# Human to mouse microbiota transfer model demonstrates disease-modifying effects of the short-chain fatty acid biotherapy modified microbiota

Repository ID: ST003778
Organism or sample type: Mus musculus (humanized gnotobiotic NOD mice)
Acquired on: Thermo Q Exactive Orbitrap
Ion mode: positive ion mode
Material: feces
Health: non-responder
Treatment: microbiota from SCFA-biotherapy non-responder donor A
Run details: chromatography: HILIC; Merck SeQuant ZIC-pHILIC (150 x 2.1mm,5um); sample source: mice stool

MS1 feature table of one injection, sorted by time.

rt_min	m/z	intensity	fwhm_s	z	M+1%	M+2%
8.14	190.127	1.7e6	35	-	-	-
8.14	366.177	1.6e6	19	-	-	-
8.14	257.102	1.6e6	26	-	-	-
8.14	475.327	1.4e6	43	-	-	-
8.14	449.193	1.4e6	16	-	-	-
8.14	302.173	1.2e6	13	-	-	-
8.15	186.096	2.8e6	11	-	-	-
8.15	331.199	2.3e6	36	-	-	-
8.15	304.166	2.1e6	16	-	-	-
8.15	209.093	1.9e6	41	-	-	-
8.17	377.171	5.9e6	15	-	-	-
8.17	221.096	4.3e6	36	-	-	-
8.17	186.114	2.1e6	9	-	-	-
8.17	299.124	1.7e6	22	-	-	-
8.20	255.107	2.3e6	25	-	-	-
8.20	521.308	2.2e6	10	-	-	-
8.20	367.163	1.2e6	15	-	-	-
8.21	228.124	6.1e6	31	-	-	-
8.21	228.098	5.2e6	14	-	-	-
8.21	251.112	5.2e6	12	-	-	-
8.21	259.075	2.8e6	16	-	-	-
8.21	378.173	2.2e6	18	-	-	-
8.21	259.166	2.2e6	20	-	-	-
8.21	220.138	1.6e6	24	-	-	-
8.21	249.096	1.6e6	17	-	-	-
8.21	208.109	1.5e6	23	-	-	-
8.21	167.082	1.4e6	22	-	-	-
8.21	286.177	1.2e6	43	-	-	-
8.23	313.119	4.9e6	17	-	-	-
8.23	377.146	2.9e6	16	-	-	-
8.23	371.196	1.7e6	30	-	-	-
8.23	264.086	1.6e6	24	-	-	-
8.23	397.170	1.3e6	21	-	-	-
8.23	306.098	1.2e6	14	-	-	-
8.24	335.173	2.9e6	15	-	-	-
8.24	287.070	1.8e6	14	-	-	-
8.24	204.066	1.5e6	15	-	-	-
8.24	183.077	1.5e6	35	-	-	-
8.24	453.196	1.5e6	25	-	-	-
8.26	176.092	5.6e6	14	-	-	-
8.26	259.129	5.1e6	18	-	-	-
8.26	301.176	1.9e6	38	-	-	-
8.26	330.168	1.8e6	15	-	-	-
8.27	407.266	5.5e6	28	1	29	-
8.27	217.119	5.1e6	32	-	-	-
8.27	322.177	4.5e6	18	-	-	-
8.27	344.133	4.2e6	38	-	-	-
8.27	423.177	1.9e6	21	-	-	-
8.27	178.090	1.9e6	15	-	-	-
8.27	405.166	1.3e6	35	-	-	-
8.29	368.133	2.9e6	59	-	-	-
8.29	342.119	2.1e6	59	-	-	-
8.30	224.140	4.6e6	30	-	-	-
8.30	228.108	4.1e6	44	-	-	-
8.30	352.200	3.4e6	20	-	-	-
8.30	222.098	2.7e6	23	-	-	-
8.30	506.309	2.6e6	20	1	30	-
8.30	351.155	2.5e6	43	-	-	-
8.30	133.097	1.9e6	10	-	-	-
8.32	264.146	2.5e6	25	-	-	-
8.32	307.202	2.2e6	32	-	-	-
8.32	225.087	1.5e6	42	-	-	-
8.32	201.088	1.4e6	62	-	-	-
8.32	258.080	1.3e6	17	-	-	-
8.33	278.161	2.9e6	34	-	-	-
8.33	412.160	1.2e6	24	-	-	-
8.35	284.112	5.1e6	46	-	-	-
8.35	380.193	2.4e6	18	-	-	-
8.35	200.104	2.4e6	16	-	-	-
8.36	246.134	5.9e6	41	-	-	-
8.36	218.093	2.9e6	17	-	-	-
8.36	319.202	1.8e6	13	-	-	-
8.36	357.166	1.8e6	33	-	-	-
8.36	276.089	1.7e6	25	-	-	-
8.36	254.114	1.3e6	32	-	-	-
8.36	246.113	1.3e6	13	-	-	-
8.38	182.118	2.8e6	13	-	-	-
8.38	253.658	1.5e6	18	-	-	-
8.38	187.061	1.4e6	30	-	-	-
8.38	227.093	1.4e6	37	-	-	-
8.38	151.039	1.3e6	11	-	-	-
8.39	374.229	2.0e6	14	-	-	-
8.39	201.148	2.0e6	34	-	-	-
8.41	282.133	5.7e6	57	-	-	-
8.41	311.103	5.0e6	14	-	-	-
8.41	356.133	2.7e6	69	-	-	-
8.41	226.083	2.5e6	29	-	-	-
8.41	445.277	2.0e6	23	-	-	-
8.42	241.118	4.5e6	32	-	-	-
8.42	370.149	4.3e6	55	-	-	-
8.42	417.271	3.3e6	38	-	-	-
8.42	298.142	2.7e6	22	-	-	-
8.42	201.076	1.4e6	48	-	-	-
8.44	131.071	1.3e6	21	-	-	-
8.44	399.178	1.2e6	20	-	-	-
8.45	209.056	3.8e6	14	-	-	-
8.45	178.108	3.3e6	15	-	-	-
8.45	268.154	2.7e6	17	-	-	-
8.45	256.065	1.7e6	22	-	-	-
8.45	177.076	1.5e6	10	-	-	-
8.47	282.120	4.2e6	19	-	-	-
8.47	401.116	3.4e6	13	-	-	-
8.47	274.141	2.5e6	16	-	-	-
8.47	306.098	1.4e6	15	-	-	-
8.47	332.198	1.3e6	28	-	-	-
8.47	271.177	1.3e6	21	-	-	-
8.49	331.129	2.1e6	60	-	-	-
8.49	317.183	1.8e6	35	-	-	-
8.49	397.163	1.3e6	15	-	-	-
8.49	238.083	1.2e6	18	-	-	-
8.50	152.071	5.4e6	18	-	-	-
8.50	258.109	3.6e6	15	-	-	-
8.50	341.135	1.7e6	57	-	-	-
8.50	162.077	1.6e6	29	-	-	-
8.50	411.177	1.4e6	7	-	-	-
8.52	289.140	1.6e6	33	-	-	-
8.52	319.150	1.4e6	22	-	-	-
8.53	157.086	2.1e6	30	-	-	-
8.53	143.082	1.5e6	24	-	-	-
8.53	361.209	1.4e6	21	-	-	-
8.53	493.760	1.3e6	24	-	-	-
8.53	353.136	1.3e6	42	-	-	-
8.53	249.086	1.2e6	36	-	-	-
8.53	701.421	1.2e6	15	-	-	-
8.55	243.087	5.5e6	24	-	-	-
8.55	401.288	4.9e6	33	1	25	-
8.55	237.124	2.2e6	33	-	-	-
8.55	308.162	1.7e6	14	-	-	-
8.55	316.153	1.4e6	33	-	-	-
8.55	429.166	1.2e6	23	-	-	-
8.56	184.097	4.9e6	23	-	-	-
8.56	250.094	3.7e6	16	-	-	-
8.56	289.118	2.3e6	16	-	-	-
8.56	337.153	2.0e6	34	-	-	-
8.56	337.213	1.5e6	16	-	-	-
8.56	195.086	1.3e6	29	-	-	-
8.58	251.102	5.9e6	29	-	-	-
8.58	276.145	4.7e6	47	-	-	-
8.58	243.107	1.6e6	34	-	-	-
8.58	418.170	1.3e6	22	-	-	-
8.58	309.158	1.3e6	6	-	-	-
8.58	441.190	1.2e6	13	-	-	-
8.59	366.154	4.2e6	17	1	30	-
8.59	324.158	3.4e6	55	-	-	-
8.59	287.161	2.4e6	42	-	-	-
8.59	187.145	2.0e6	46	-	-	-
8.59	351.175	1.5e6	25	-	-	-
8.59	315.171	1.3e6	13	-	-	-
8.59	345.145	1.2e6	26	-	-	-
8.61	236.128	3.5e6	55	-	-	-
8.61	231.134	3.4e6	29	-	-	-
8.62	268.130	5.1e6	16	-	-	-
8.62	166.050	2.3e6	13	-	-	-
8.62	255.098	1.8e6	14	-	-	-
8.62	335.124	1.5e6	21	-	-	-
8.62	265.138	1.4e6	9	-	-	-
8.64	330.154	3.0e6	41	-	-	-
8.64	232.108	1.8e6	34	-	-	-
8.64	250.119	1.6e6	55	-	-	-
8.64	376.160	1.3e6	42	-	-	-
8.67	301.139	2.4e6	63	-	-	-
8.67	218.049	1.7e6	16	-	-	-
8.67	245.060	1.6e6	14	-	-	-
8.67	309.181	1.4e6	29	-	-	-
8.68	289.093	5.0e6	62	-	-	-
8.68	170.093	2.7e6	15	-	-	-
8.68	98.060	2.3e6	14	-	-	-
8.68	326.179	1.7e6	16	-	-	-
8.68	347.194	1.6e6	76	-	-	-
8.68	197.129	1.4e6	19	-	-	-
8.68	411.179	1.2e6	16	-	-	-
8.70	216.098	3.9e6	15	-	-	-
8.70	199.108	2.8e6	23	-	-	-
8.70	304.118	2.7e6	56	-	-	-
8.70	338.184	2.4e6	17	-	-	-
8.70	202.072	1.3e6	20	-	-	-
8.70	424.209	1.3e6	26	-	-	-
8.70	347.160	1.2e6	8	-	-	-
8.71	164.092	3.4e6	16	-	-	-
8.71	220.082	2.6e6	14	-	-	-
8.71	362.181	2.6e6	31	-	-	-
8.71	184.061	2.3e6	21	-	-	-
8.71	238.129	1.4e6	25	-	-	-
8.73	196.108	1.7e6	16	-	-	-
8.73	173.093	1.2e6	28	-	-	-
8.74	203.092	2.4e6	30	-	-	-
8.74	435.236	1.8e6	20	-	-	-
8.74	205.098	1.2e6	18	-	-	-
8.76	181.098	1.8e6	25	-	-	-
8.76	129.055	1.8e6	36	-	-	-
8.76	221.122	1.2e6	25	-	-	-
8.76	314.093	1.2e6	16	-	-	-
8.76	243.118	1.2e6	12	-	-	-
8.77	211.108	3.4e6	97	-	-	-
8.77	216.070	3.0e6	14	-	-	-
8.77	188.038	2.8e6	22	-	-	-
8.77	465.190	1.7e6	28	-	-	-
8.77	317.081	1.4e6	14	-	-	-
8.77	317.135	1.2e6	13	-	-	-
8.79	284.149	5.4e6	61	-	-	-
8.79	179.082	4.1e6	18	-	-	-
8.79	215.092	3.4e6	34	-	-	-
8.79	280.155	2.9e6	24	-	-	-
8.79	302.123	2.7e6	59	-	-	-
8.79	344.198	1.5e6	26	-	-	-
8.79	401.207	1.4e6	21	-	-	-
8.79	155.082	1.2e6	16	-	-	-
8.80	278.125	4.4e6	41	-	-	-
8.80	225.124	3.4e6	22	-	-	-
8.80	203.056	1.6e6	13	-	-	-
8.80	250.072	1.4e6	36	-	-	-
8.80	123.044	1.4e6	25	-	-	-
8.80	448.218	1.2e6	16	-	-	-
8.80	334.177	1.2e6	24	-	-	-
8.82	388.160	2.4e6	65	-	-	-
8.83	410.130	4.9e6	14	1	21	-
8.83	382.114	4.1e6	22	1	19	-
8.83	229.098	3.4e6	17	-	-	-
8.83	281.077	2.5e6	29	-	-	-
8.83	658.415	1.9e6	16	-	-	-
8.83	207.080	1.3e6	18	-	-	-
8.83	245.150	1.2e6	37	-	-	-
8.85	280.130	4.8e6	19	-	-	-
8.85	283.080	1.6e6	35	-	-	-
8.85	251.140	1.2e6	35	-	-	-
8.86	215.139	4.0e6	39	-	-	-
8.86	445.234	2.2e6	27	-	-	-
8.86	293.113	1.3e6	25	-	-	-
8.86	419.244	1.2e6	18	-	-	-
8.86	189.076	1.2e6	27	-	-	-
8.88	210.098	2.3e6	11	-	-	-
8.89	204.087	3.8e6	18	-	-	-
8.89	360.129	2.1e6	23	-	-	-
8.89	126.092	2.0e6	20	-	-	-
8.89	258.118	1.8e6	6	-	-	-
8.89	465.271	1.6e6	33	-	-	-
8.89	450.161	1.4e6	15	-	-	-
8.91	204.044	1.5e6	15	-	-	-
8.91	156.077	1.2e6	13	-	-	-
8.92	214.072	3.2e6	16	-	-	-
8.92	614.387	1.3e6	18	-	-	-
8.92	292.191	1.2e6	15	-	-	-
8.94	130.159	4.3e6	43	-	-	-
8.94	330.118	3.7e6	21	-	-	-
8.94	238.094	2.7e6	20	-	-	-
8.94	323.197	2.3e6	25	-	-	-
8.94	304.082	2.1e6	12	-	-	-
8.94	399.178	1.9e6	33	-	-	-
8.94	279.096	1.4e6	19	-	-	-
8.94	392.185	1.4e6	35	-	-	-
8.94	178.087	1.2e6	21	-	-	-
8.95	306.145	4.9e6	16	1	16	-
8.95	136.076	2.4e6	19	-	-	-
8.95	407.193	1.9e6	25	-	-	-
8.97	453.192	1.6e6	14	-	-	-
8.97	318.098	1.5e6	21	-	-	-
8.97	286.162	1.4e6	22	-	-	-
8.98	255.146	1.8e6	25	-	-	-
9.00	185.093	6.3e6	19	-	-	-
9.00	260.092	3.7e6	18	-	-	-
9.00	332.171	3.1e6	14	-	-	-
9.00	307.103	2.1e6	18	-	-	-
9.00	511.288	1.9e6	15	-	-	-
9.00	197.101	1.8e6	20	-	-	-
9.00	364.159	1.6e6	38	-	-	-
9.00	380.182	1.5e6	19	-	-	-
9.01	268.082	2.1e6	15	-	-	-
9.01	232.082	1.4e6	25	-	-	-
9.01	171.066	1.2e6	17	-	-	-
9.03	277.118	2.4e6	46	-	-	-
9.03	246.124	1.8e6	15	-	-	-
9.03	143.082	1.7e6	19	-	-	-
9.03	394.198	1.7e6	29	-	-	-
9.04	240.135	1.5e6	33	-	-	-
9.06	231.114	3.1e6	21	-	-	-
9.06	357.182	2.9e6	17	-	-	-
9.06	333.145	2.2e6	21	-	-	-
9.06	421.161	2.1e6	25	-	-	-
9.06	320.113	1.6e6	73	-	-	-
9.06	231.154	1.4e6	18	-	-	-
9.06	211.072	1.3e6	15	-	-	-
9.06	253.071	1.2e6	41	-	-	-
9.06	474.329	1.2e6	17	-	-	-
9.07	308.197	5.5e6	32	1	17	-
9.07	209.103	3.0e6	34	-	-	-
9.07	334.149	1.7e6	91	-	-	-
9.07	248.078	1.3e6	19	-	-	-
9.09	234.077	5.4e6	38	-	-	-
9.09	393.250	2.3e6	17	-	-	-
9.09	99.055	2.1e6	13	-	-	-
9.09	385.179	1.9e6	30	-	-	-
9.09	308.150	1.2e6	20	-	-	-
9.10	234.134	5.6e6	22	-	-	-
9.10	210.113	4.4e6	28	-	-	-
9.10	117.055	3.4e6	18	-	-	-
9.10	191.082	2.7e6	15	-	-	-
9.12	298.147	2.0e6	15	-	-	-
9.12	247.092	1.5e6	18	-	-	-
9.12	372.177	1.4e6	7	-	-	-
9.12	367.186	1.4e6	69	-	-	-
9.12	397.162	1.4e6	29	-	-	-
9.12	329.135	1.2e6	7	-	-	-
9.13	208.083	3.1e6	22	-	-	-
9.13	289.213	2.7e6	15	-	-	-
9.13	336.192	1.9e6	28	-	-	-
9.13	349.160	1.6e6	31	-	-	-
9.13	335.125	1.4e6	16	-	-	-
9.13	199.061	1.2e6	15	-	-	-
9.13	727.452	1.2e6	16	-	-	-
9.15	306.119	3.1e6	48	-	-	-
9.15	220.108	2.6e6	27	-	-	-
9.15	230.048	2.5e6	18	-	-	-
9.15	332.161	2.2e6	11	-	-	-
9.15	358.163	1.6e6	19	-	-	-
9.15	363.730	1.6e6	20	-	-	-
9.16	216.123	4.2e6	42	-	-	-
9.16	400.160	2.4e6	37	-	-	-
9.16	362.208	1.9e6	22	-	-	-
9.16	296.162	1.6e6	14	-	-	-
9.16	255.098	1.5e6	21	-	-	-
9.16	304.102	1.2e6	15	-	-	-
9.18	176.129	6.0e6	32	-	-	-
9.18	293.186	5.5e6	17	-	-	-
9.18	316.138	3.7e6	51	-	-	-
9.18	726.452	2.6e6	22	-	-	-
9.18	391.238	2.6e6	28	-	-	-
9.18	186.124	2.3e6	19	-	-	-
9.18	273.193	2.1e6	14	-	-	-
9.18	278.115	1.8e6	18	-	-	-
9.18	297.181	1.8e6	14	-	-	-
9.18	330.182	1.8e6	36	-	-	-
9.18	502.325	1.6e6	27	-	-	-
9.18	173.081	1.5e6	24	-	-	-
9.18	463.179	1.5e6	29	-	-	-
9.19	208.064	5.8e6	35	-	-	-
9.19	226.129	4.8e6	24	-	-	-
9.19	373.234	4.7e6	59	-	-	-
9.19	327.154	3.5e6	31	-	-	-
9.19	210.088	2.1e6	26	-	-	-
9.19	253.155	1.9e6	14	-	-	-
9.19	159.077	1.7e6	18	-	-	-
9.19	168.102	1.6e6	13	-	-	-
9.19	337.176	1.4e6	42	-	-	-
9.19	367.164	1.3e6	9	-	-	-
9.19	157.069	1.3e6	9	-	-	-
9.19	430.303	1.2e6	39	-	-	-
9.21	470.215	2.3e6	91	-	-	-
9.21	180.119	2.1e6	13	-	-	-
9.21	396.129	1.9e6	82	-	-	-
9.21	185.081	1.5e6	61	-	-	-
9.21	415.172	1.4e6	9	-	-	-
9.21	146.060	1.2e6	13	-	-	-
9.23	150.113	5.3e6	15	-	-	-
9.23	203.103	1.2e6	30	-	-	-
9.23	233.113	1.2e6	62	-	-	-
9.24	345.087	4.6e6	20	-	-	-
9.24	286.108	3.6e6	20	-	-	-
9.24	338.172	1.8e6	17	-	-	-
9.26	284.126	5.9e6	52	-	-	-
9.26	215.082	3.0e6	23	-	-	-
9.26	180.086	2.4e6	25	-	-	-
9.26	257.150	2.3e6	22	-	-	-
9.26	180.137	1.8e6	40	-	-	-
9.26	297.117	1.4e6	14	-	-	-
9.26	431.260	1.2e6	8	-	-	-
9.26	368.218	1.2e6	10	-	-	-
9.27	254.139	5.7e6	51	-	-	-
9.27	216.070	4.0e6	15	-	-	-
9.27	387.272	2.8e6	32	-	-	-
9.27	362.144	1.6e6	84	-	-	-
9.27	212.129	1.5e6	21	-	-	-
9.27	306.133	1.4e6	27	-	-	-
9.27	484.243	1.4e6	21	-	-	-
9.29	322.144	5.5e6	14	-	-	-
9.29	349.140	3.5e6	25	-	-	-
9.29	324.158	2.7e6	7	-	-	-
9.29	238.144	1.8e6	25	-	-	-
9.29	318.182	1.4e6	20	-	-	-
9.29	201.087	1.2e6	23	-	-	-
9.29	406.208	1.2e6	17	-	-	-
9.30	179.082	3.5e6	31	-	-	-
9.30	334.129	2.7e6	18	-	-	-
9.30	276.159	2.4e6	17	-	-	-
9.30	215.086	2.3e6	19	-	-	-
9.30	241.101	2.0e6	19	-	-	-
9.30	99.044	2.0e6	19	-	-	-
9.30	586.394	1.8e6	20	-	-	-
9.30	358.148	1.5e6	12	-	-	-
9.30	342.117	1.3e6	10	-	-	-
9.32	270.118	1.7e6	15	-	-	-
9.32	218.082	1.3e6	23	-	-	-
9.32	303.135	1.3e6	30	-	-	-
9.32	437.188	1.2e6	22	-	-	-
9.33	450.160	3.5e6	15	-	-	-
9.33	208.118	3.2e6	20	-	-	-
9.33	158.118	1.6e6	25	-	-	-
9.33	444.319	1.4e6	37	-	-	-
9.33	404.156	1.2e6	8	-	-	-
9.35	252.108	2.8e6	23	-	-	-
9.35	269.149	2.4e6	24	-	-	-
